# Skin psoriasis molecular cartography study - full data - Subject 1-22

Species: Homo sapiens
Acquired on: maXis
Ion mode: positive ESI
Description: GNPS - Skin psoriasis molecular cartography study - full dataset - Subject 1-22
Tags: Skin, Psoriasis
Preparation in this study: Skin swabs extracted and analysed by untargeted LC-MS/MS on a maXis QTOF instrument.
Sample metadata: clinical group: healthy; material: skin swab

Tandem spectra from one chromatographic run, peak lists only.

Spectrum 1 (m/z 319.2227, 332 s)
<pre>
[116.0164 13]
[185.1521 5]
[186.0714 7]
[207.1820 4]
[212.2453 3]
[227.0616 9]
[227.1369 3]
[229.1180 3]
[230.1926 5]
[232.8227 2]
[245.2252 6]
[255.1608 2]
[259.9375 5]
[271.1996 9]
[277.2373 6]
[301.2664 6]
[302.2119 6]
[315.8419 2]
[317.2023 9]
[319.2274 100]
</pre>

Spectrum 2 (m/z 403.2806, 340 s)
<pre>
[151.0356 41]
[152.0249 30]
[177.1365 47]
[196.0956 71]
[273.0929 53]
[287.1719 80]
[367.2935 36]
[371.2468 22]
[371.9094 13]
[372.1904 15]
[391.1568 37]
[401.2353 100]
[401.2675 57]
[401.3541 36]
</pre>

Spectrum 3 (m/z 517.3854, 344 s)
<pre>
[104.1058 21]
[125.0910 3]
[151.1094 3]
[166.0612 3]
[175.1116 3]
[184.0728 100]
[214.9933 2]
[215.1825 3]
[243.0554 3]
[258.1101 9]
[273.1505 2]
[291.2707 3]
[293.2057 3]
[297.2203 3]
[303.1667 5]
[328.1203 2]
[329.1781 2]
[332.2397 2]
[337.2708 2]
[355.1744 2]
[359.2113 3]
[404.1974 3]
[412.2096 2]
[420.1897 3]
[422.2098 2]
[428.1638 3]
[434.2360 2]
[436.3069 2]
[444.2659 3]
[459.2873 4]
[470.3958 3]
[491.1264 2]
[502.3366 4]
[515.3322 2]
[515.3688 6]
[517.3839 45]
</pre>

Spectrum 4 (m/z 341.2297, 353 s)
<pre>
[184.0756 4]
[205.1556 2]
[233.0312 3]
[234.9353 2]
[240.2250 2]
[244.1593 1]
[247.2361 2]
[277.0857 2]
[280.2379 3]
[296.2932 3]
[307.2564 2]
[339.1622 3]
[339.2392 7]
[341.2296 100]
</pre>

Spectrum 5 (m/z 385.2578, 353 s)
<pre>
[165.0911 10]
[175.1032 10]
[188.0671 6]
[222.0560 4]
[247.0520 8]
[250.1180 7]
[257.1043 5]
[261.0832 7]
[269.1182 7]
[325.1690 7]
[348.2229 4]
[349.2362 7]
[358.9335 5]
[367.1982 5]
[383.3174 7]
[385.2553 100]
</pre>

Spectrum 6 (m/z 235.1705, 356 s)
<pre>
[194.9948 8]
[212.9971 9]
[219.1219 10]
[235.1722 100]
</pre>

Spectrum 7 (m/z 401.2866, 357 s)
<pre>
[93.0724 7]
[117.9981 10]
[204.0825 5]
[224.0542 7]
[251.1245 6]
[257.1407 2]
[293.0623 4]
[296.2892 5]
[297.2984 8]
[335.0480 6]
[345.0702 5]
[381.2719 3]
[399.1724 14]
[399.2438 6]
[401.2911 100]
</pre>

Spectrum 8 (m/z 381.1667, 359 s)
<pre>
[96.0892 9]
[191.1427 12]
[193.1485 12]
[215.1300 18]
[227.2095 34]
[238.0940 13]
[249.1935 18]
[280.2394 13]
[331.2098 4]
[339.2708 12]
[341.2371 11]
[343.2482 12]
[381.1631 100]
</pre>

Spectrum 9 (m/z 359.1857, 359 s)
<pre>
[148.9874 100]
[149.9812 10]
[159.9004 3]
[167.0012 7]
[190.0086 5]
[211.1300 4]
[213.0384 8]
[218.0430 7]
[248.1383 11]
[257.1498 4]
[267.0482 8]
[291.1743 15]
[296.2258 6]
[296.2923 7]
[334.0477 6]
[341.2152 6]
[341.2413 7]
[342.3112 13]
[357.2352 25]
[357.3029 9]
[357.3528 9]
[359.1892 73]
</pre>

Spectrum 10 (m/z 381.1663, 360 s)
<pre>
[119.0709 11]
[195.0229 13]
[199.1482 12]
[229.0672 9]
[264.9253 14]
[276.2387 19]
[331.9245 5]
[340.3822 15]
[347.2890 9]
[361.2260 13]
[363.2646 8]
[379.2429 8]
[381.1676 100]
</pre>

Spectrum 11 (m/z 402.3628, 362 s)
<pre>
[109.0999 4]
[125.0319 4]
[152.0957 2]
[177.1696 4]
[183.1163 4]
[199.0650 3]
[257.1837 2]
[283.2625 100]
[284.2656 20]
[285.2773 3]
[297.2910 3]
[304.1918 2]
[330.1901 1]
[340.3225 2]
[369.2910 3]
[386.2719 3]
[399.9667 3]
[400.3442 3]
[402.3587 68]
</pre>

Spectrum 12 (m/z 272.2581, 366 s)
<pre>
[109.1010 6]
[111.0440 7]
[211.2090 4]
[213.1609 4]
[227.1233 6]
[235.2035 11]
[254.2425 5]
[255.2417 4]
[256.2318 5]
[263.0648 3]
[266.0477 2]
[270.3145 10]
[272.2554 100]
</pre>

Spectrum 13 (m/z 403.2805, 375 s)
<pre>
[96.9182 6]
[99.0762 10]
[124.0859 13]
[169.1158 12]
[229.9454 9]
[254.1812 13]
[259.0956 8]
[287.1927 15]
[289.1108 10]
[291.2612 12]
[301.1393 19]
[303.1438 10]
[325.2027 6]
[343.2271 9]
[345.0877 10]
[365.2969 11]
[367.3089 9]
[381.1190 8]
[384.1899 11]
[385.2720 6]
[385.2971 11]
[387.1901 12]
[388.2529 12]
[399.1609 10]
[401.2184 8]
[401.2539 10]
[403.2811 100]
</pre>

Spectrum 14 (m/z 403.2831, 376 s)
<pre>
[125.0592 12]
[165.0867 9]
[177.1602 7]
[225.0354 10]
[227.1285 7]
[227.1777 7]
[245.1314 4]
[293.2209 6]
[297.0848 8]
[301.1419 17]
[302.1468 5]
[305.8720 7]
[324.3277 6]
[327.1774 7]
[327.2632 12]
[343.2271 7]
[364.2342 7]
[366.2908 6]
[369.2090 5]
[369.2798 6]
[371.7923 13]
[381.1153 6]
[383.2787 7]
[401.2852 4]
[401.3172 5]
[403.2806 100]
</pre>

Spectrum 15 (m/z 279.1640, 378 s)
<pre>
[149.0231 100]
[151.0298 3]
[167.0364 6]
[189.1591 3]
[205.0835 34]
[207.8126 1]
[210.0427 2]
[212.9915 3]
[213.9797 3]
[217.0875 2]
[219.1741 2]
[223.0976 2]
[223.1914 3]
[275.1475 3]
[277.2197 2]
[279.1622 12]
</pre>

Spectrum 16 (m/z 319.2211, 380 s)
<pre>
[165.0910 17]
[213.1868 17]
[279.1966 8]
[284.2498 14]
[317.1748 12]
[317.2340 14]
[319.2249 100]
</pre>

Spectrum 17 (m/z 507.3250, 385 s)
<pre>
[105.0663 3]
[117.0906 3]
[120.0846 4]
[139.1101 3]
[147.1160 8]
[164.9249 3]
[171.1071 3]
[175.1431 4]
[179.1510 3]
[191.1416 4]
[193.0890 4]
[199.0936 3]
[209.1317 5]
[213.1440 4]
[221.2247 3]
[235.1399 3]
[245.1526 3]
[251.1976 3]
[293.2109 3]
[293.2374 3]
[300.2374 3]
[313.2689 4]
[317.2078 3]
[369.2231 3]
[381.1968 4]
[397.3131 4]
[422.2292 4]
[444.3082 3]
[450.3698 4]
[452.2090 3]
[456.2076 4]
[470.3471 3]
[491.3679 4]
[505.1486 4]
[505.3133 28]
[507.3288 100]
</pre>

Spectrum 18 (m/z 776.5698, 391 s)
<pre>
[111.1189 5]
[118.0945 4]
[131.0684 3]
[133.0873 19]
[175.0988 3]
[183.1010 5]
[192.1093 3]
[213.2209 4]
[238.1587 3]
[239.1470 4]
[257.2442 4]
[267.1166 3]
[279.1183 4]
[285.1302 3]
[291.1205 3]
[291.1897 4]
[301.2926 4]
[333.2047 4]
[343.1221 3]
[407.1927 3]
[427.2972 4]
[442.3668 3]
[495.3849 4]
[497.4004 4]
[521.3606 3]
[569.3350 3]
[581.3394 3]
[586.3273 4]
[591.2447 4]
[660.2497 3]
[694.0067 11]
[715.5400 4]
[736.0359 5]
[759.6088 3]
[774.5298 3]
[776.5726 100]
</pre>

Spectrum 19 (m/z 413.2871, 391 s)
<pre>
[107.0857 5]
[177.1125 11]
[184.0693 3]
[238.2096 6]
[257.1860 4]
[295.1171 6]
[331.2132 5]
[379.1830 6]
[380.2427 6]
[393.2082 6]
[411.1639 5]
[413.2852 100]
</pre>

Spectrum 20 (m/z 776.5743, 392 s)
<pre>
[111.0804 10]
[113.1362 12]
[133.0826 8]
[153.0521 10]
[177.1053 9]
[178.1099 8]
[184.0645 8]
[213.2203 11]
[221.1399 10]
[246.0689 6]
[263.1100 8]
[284.2673 6]
[293.1229 13]
[301.2634 9]
[367.1917 7]
[391.1709 6]
[393.2376 6]
[397.2359 6]
[411.9483 6]
[420.2450 7]
[426.2891 7]
[453.3514 8]
[475.2988 9]
[475.3488 11]
[479.9983 8]
[491.3076 6]
[498.4119 6]
[574.2956 10]
[606.5203 8]
[693.9964 11]
[730.5007 10]
[736.0473 8]
[759.5609 8]
[773.4507 6]
[774.4814 10]
[776.5768 100]
</pre>

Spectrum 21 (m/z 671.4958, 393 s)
<pre>
[89.0591 21]
[117.0894 21]
[118.0932 15]
[127.0805 25]
[133.0837 31]
[161.1044 12]
[165.0540 16]
[177.1133 37]
[184.0682 13]
[205.1458 13]
[216.0137 12]
[221.1359 15]
[230.1577 12]
[239.1367 17]
[239.1655 14]
[257.2435 20]
[301.2742 21]
[309.1942 19]
[310.2064 12]
[316.0848 12]
[321.2355 12]
[336.9857 16]
[425.3099 12]
[460.2820 13]
[471.3474 15]
[485.3641 18]
[503.2890 16]
[504.3279 13]
[522.2435 15]
[577.4443 13]
[605.4164 12]
[628.4880 12]
[637.4556 13]
[668.4337 16]
[669.4395 22]
[671.4874 100]
</pre>

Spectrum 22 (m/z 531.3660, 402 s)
<pre>
[89.0573 66]
[133.0827 39]
[159.0779 23]
[163.1430 23]
[168.1059 40]
[169.0979 40]
[177.1085 33]
[177.1282 30]
[183.1011 33]
[187.1461 100]
[189.1559 40]
[191.1417 29]
[208.0998 41]
[221.1506 41]
[233.1150 42]
[245.1609 43]
[247.1678 37]
[249.1372 28]
[263.1633 29]
[264.1584 25]
[265.1638 33]
[269.1363 23]
[283.2579 50]
[287.2094 49]
[325.2730 26]
[389.2669 35]
[393.1812 27]
[413.2859 28]
[423.9989 27]
[427.2971 36]
[454.3195 34]
[469.3317 25]
[471.3282 50]
[471.3863 46]
[528.3361 24]
[529.3491 86]
</pre>

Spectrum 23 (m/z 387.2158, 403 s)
<pre>
[88.0373 36]
[106.0479 29]
[109.1003 27]
[128.1085 21]
[148.9841 100]
[166.9997 29]
[170.1102 29]
[200.1270 33]
[311.3228 25]
[385.2213 28]
[385.2967 10]
[387.2207 63]
</pre>

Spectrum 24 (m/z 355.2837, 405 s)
<pre>
[99.0643 5]
[105.0685 4]
[109.1033 5]
[113.0287 5]
[113.0778 2]
[117.0723 3]
[131.0889 4]
[158.0954 3]
[161.1292 2]
[221.1899 5]
[229.2031 3]
[231.1277 2]
[231.1448 3]
[245.2276 5]
[261.2166 3]
[263.2321 11]
[264.2326 5]
[297.2875 2]
[299.2537 5]
[313.2104 3]
[313.2950 11]
[314.2865 3]
[315.2444 3]
[315.2785 2]
[319.1010 4]
[321.2409 3]
[331.2097 2]
[331.3040 29]
[332.3058 22]
[333.3009 4]
[337.2643 7]
[339.2588 3]
[349.3088 6]
[353.1507 6]
[353.2863 3]
[355.2794 100]
</pre>

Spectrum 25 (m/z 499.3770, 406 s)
<pre>
[97.1016 4]
[98.0682 6]
[133.0849 4]
[165.0915 4]
[177.1665 5]
[223.0950 2]
[234.1171 3]
[239.0570 3]
[249.1749 4]
[261.2149 3]
[275.2296 3]
[280.0964 5]
[283.1557 2]
[305.2181 4]
[311.2099 6]
[375.1903 3]
[377.2081 3]
[397.3073 3]
[417.3280 4]
[419.1508 4]
[439.3151 5]
[440.3654 3]
[444.2784 4]
[447.3192 2]
[451.2752 2]
[455.1669 5]
[465.3159 3]
[467.2979 3]
[480.3521 4]
[483.3811 2]
[496.2733 2]
[497.3642 10]
[499.3748 100]
</pre>

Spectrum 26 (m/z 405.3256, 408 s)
<pre>
[89.0582 7]
[96.0918 7]
[99.1220 12]
[103.0365 6]
[111.0431 8]
[111.1189 6]
[125.0356 9]
[129.0561 6]
[131.0695 11]
[149.0728 8]
[168.0918 6]
[207.1009 7]
[239.2353 38]
[240.2371 4]
[241.0502 3]
[257.2538 4]
[289.1758 4]
[292.2191 5]
[305.2312 6]
[313.2738 85]
[314.2796 24]
[316.6943 2]
[317.9938 2]
[327.1966 6]
[369.2666 2]
[385.3025 5]
[387.3100 100]
[388.3192 17]
[389.3098 8]
[403.1798 7]
[403.2347 7]
[403.2722 7]
</pre>

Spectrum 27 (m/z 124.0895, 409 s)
<pre>
[123.0908 3]
[124.0415 14]
[124.0872 100]
[124.2454 2]
</pre>

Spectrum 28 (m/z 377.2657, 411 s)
<pre>
[117.0887 2]
[124.0868 8]
[178.1142 12]
[195.1239 14]
[237.1661 9]
[241.1399 6]
[334.2769 6]
[341.1699 6]
[377.2704 100]
</pre>

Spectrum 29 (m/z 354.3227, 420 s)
<pre>
[113.0769 12]
[123.0350 10]
[135.1202 5]
[147.0816 12]
[148.0835 14]
[197.0772 8]
[217.1915 7]
[227.1224 10]
[265.1530 4]
[310.2230 11]
[313.2936 10]
[314.3179 7]
[324.2921 14]
[331.3004 100]
[332.3028 26]
[333.3036 14]
[334.2949 4]
[339.2917 7]
[349.3093 27]
[350.3147 6]
[352.3564 11]
[354.3180 70]
</pre>

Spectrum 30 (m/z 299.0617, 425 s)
<pre>
[75.0458 3]
[184.1015 16]
[248.9882 13]
[254.1044 17]
[256.2642 22]
[257.2529 8]
[258.2466 14]
[263.1212 14]
[267.0000 17]
[268.0024 14]
[269.9886 15]
[281.0263 21]
[282.0645 11]
[283.0280 41]
[297.1356 13]
[297.1672 14]
[299.0607 100]
</pre>

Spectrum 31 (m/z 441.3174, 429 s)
<pre>
[111.0431 4]
[113.1330 4]
[151.0940 4]
[152.1003 4]
[155.0698 4]
[165.0867 3]
[191.9044 3]
[193.1678 2]
[193.2269 1]
[207.1188 3]
[235.1706 3]
[257.1957 3]
[266.2519 2]
[285.2577 2]
[338.2978 2]
[357.3092 2]
[361.3288 26]
[362.3309 7]
[369.9774 1]
[379.3277 2]
[406.0815 2]
[407.3484 3]
[423.3680 2]
[439.1965 2]
[441.3184 100]
</pre>

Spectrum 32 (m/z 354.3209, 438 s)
<pre>
[99.0634 9]
[113.0794 10]
[131.0876 18]
[135.0734 13]
[147.0866 16]
[149.1027 11]
[173.1264 10]
[185.0273 6]
[187.1533 8]
[209.2157 3]
[219.0968 11]
[230.1379 7]
[267.2327 8]
[293.2792 11]
[299.2750 6]
[301.2537 11]
[312.2794 5]
[313.2870 15]
[314.2906 22]
[331.3037 87]
[332.2984 14]
[332.8844 3]
[333.1415 5]
[333.3044 8]
[349.3327 9]
[354.3225 100]
</pre>

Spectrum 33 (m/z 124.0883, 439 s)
<pre>
[123.0905 14]
[123.1202 7]
[124.0350 21]
[124.0872 100]
</pre>

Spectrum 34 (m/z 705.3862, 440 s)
<pre>
[87.0420 3]
[89.0612 8]
[90.0536 3]
[93.0692 3]
[133.0838 2]
[137.1016 4]
[151.1120 3]
[177.1295 2]
[184.0734 3]
[201.1572 3]
[213.1116 5]
[221.1411 5]
[223.0898 5]
[223.9448 3]
[237.0702 4]
[284.2700 3]
[311.2956 2]
[333.2196 3]
[346.1659 4]
[350.9380 3]
[361.2745 3]
[401.3227 3]
[429.3380 3]
[435.2278 4]
[467.3437 4]
[515.2883 3]
[520.3308 3]
[531.3055 3]
[585.4358 6]
[586.4316 8]
[617.4673 3]
[644.0029 3]
[687.4810 4]
[691.4332 5]
[702.4470 3]
[705.3843 100]
</pre>

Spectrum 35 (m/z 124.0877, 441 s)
<pre>
[98.0658 4]
[124.0855 100]
</pre>

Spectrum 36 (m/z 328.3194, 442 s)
<pre>
[95.0915 14]
[109.0990 20]
[126.1317 14]
[141.0874 11]
[204.0255 12]
[212.0186 23]
[241.2138 8]
[258.1215 10]
[265.0133 18]
[289.1697 22]
[309.2598 14]
[310.2308 12]
[310.3247 18]
[313.1107 5]
[326.2821 10]
[328.3155 100]
</pre>

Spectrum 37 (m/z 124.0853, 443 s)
<pre>
[124.0314 12]
[124.0456 14]
[124.0869 100]
</pre>

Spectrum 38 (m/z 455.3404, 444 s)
<pre>
[97.1019 100]
[121.1081 66]
[139.0810 56]
[182.0872 59]
[190.1257 65]
[195.0963 25]
[201.1146 60]
[201.1636 45]
[217.1261 38]
[217.1607 74]
[223.1528 58]
[227.1571 38]
[229.1548 60]
[242.1145 22]
[263.2059 47]
[268.1663 49]
[281.1664 49]
[283.0876 61]
[285.2608 19]
[295.2368 42]
[314.1381 49]
[315.2265 47]
[333.2838 41]
[348.2614 45]
[413.2493 35]
[417.3302 45]
[437.3540 65]
[444.2624 27]
[452.3246 34]
[453.2513 42]
[453.3294 95]
[453.3642 59]
[453.4271 71]
[453.4717 58]
</pre>

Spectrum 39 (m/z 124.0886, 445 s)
<pre>
[96.0931 12]
[124.0864 100]
</pre>

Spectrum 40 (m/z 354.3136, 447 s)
<pre>
[115.0555 8]
[117.0692 9]
[145.1007 4]
[151.1532 6]
[191.1515 6]
[211.0934 7]
[263.2378 4]
[279.0801 2]
[288.2346 5]
[293.2612 7]
[295.2830 4]
[313.2930 20]
[313.9966 2]
[314.2879 11]
[331.3015 100]
[332.3109 46]
[333.3032 5]
[335.2127 5]
[338.2055 7]
[339.2845 5]
[349.3141 22]
[350.3154 11]
</pre>
